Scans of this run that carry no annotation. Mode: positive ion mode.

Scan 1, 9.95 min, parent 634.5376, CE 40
[353.265, 9999];[300.985, 3638];[300.942, 3274];[90.977, 3206];[304.262, 2798]
[325.262, 2171];[352.255, 1997];[371.266, 1692];[226.952, 1606];[158.965, 1591]
[370.265, 1274];[184.075, 1045];[342.270, 889]

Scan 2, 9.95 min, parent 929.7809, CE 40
[338.238, 9999];[366.233, 9643];[367.235, 6113];[325.212, 5869];[300.986, 5615]
[216.029, 4812];[216.049, 4538];[320.226, 3515];[339.239, 3191];[300.939, 2959]
[216.068, 2573];[216.011, 2236];[84.960, 2210];[710.532, 2002];[675.168, 1727]
[131.937, 1405];[836.492, 1405];[627.433, 1330];[81.935, 1229]

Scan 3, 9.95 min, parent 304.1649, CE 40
[216.017, 9999];[216.044, 9270];[300.941, 3743]

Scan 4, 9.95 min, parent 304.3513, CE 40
[216.011, 9999];[216.048, 6710];[300.959, 5184]

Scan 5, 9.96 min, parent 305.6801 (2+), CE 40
[216.013, 9999];[216.033, 3502];[215.982, 2237];[62.385, 1715];[300.945, 1551]
[274.287, 1358];[286.548, 1248];[58.746, 1135];[89.002, 1078];[110.978, 1075]
[85.351, 1052];[77.289, 1027];[65.432, 902]

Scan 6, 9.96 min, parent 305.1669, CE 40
[216.010, 9999];[300.975, 3327];[215.974, 2905];[251.106, 2016]

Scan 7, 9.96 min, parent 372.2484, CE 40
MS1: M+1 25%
[90.977, 9999];[304.261, 4409];[305.265, 350];[215.770, 210]

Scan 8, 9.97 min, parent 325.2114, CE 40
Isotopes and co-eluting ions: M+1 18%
[325.211, 9999];[216.508, 125]

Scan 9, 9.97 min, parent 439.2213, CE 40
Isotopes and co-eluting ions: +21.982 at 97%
[439.222, 9999];[90.977, 1268];[176.993, 908];[325.211, 383];[158.964, 241]
[214.242, 193];[216.036, 160];[304.262, 155];[300.957, 144];[216.015, 141]
[216.056, 95];[216.083, 57];[81.071, 56];[214.217, 54];[95.086, 51]

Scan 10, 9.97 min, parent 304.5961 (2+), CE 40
[216.024, 9999]

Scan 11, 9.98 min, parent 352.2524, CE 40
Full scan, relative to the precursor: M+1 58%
[338.244, 9999];[320.197, 9477];[338.201, 3357];[56.966, 2522];[320.226, 1664]
[336.222, 1484];[339.238, 1097];[318.211, 919];[319.193, 729];[352.255, 695]
[321.194, 580];[128.002, 498];[109.992, 467];[71.953, 455];[110.976, 407]
[337.202, 399];[324.258, 350];[316.196, 344];[128.986, 339];[96.984, 314]
[342.271, 269];[334.207, 247];[97.968, 243];[321.233, 217]

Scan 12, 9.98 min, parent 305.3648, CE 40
[214.758, 9999];[300.955, 7474];[300.991, 2443];[215.994, 2441]

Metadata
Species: Triticum aestivum
Acquired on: Thermo Q Exactive HF-X Orbitrap
Method: positive polarity, C18
Material: grain
Extract: 80% methanol
Strain: Zhoumai 22
Sample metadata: cultivar: ZM22; sample source: wheat grains
Study: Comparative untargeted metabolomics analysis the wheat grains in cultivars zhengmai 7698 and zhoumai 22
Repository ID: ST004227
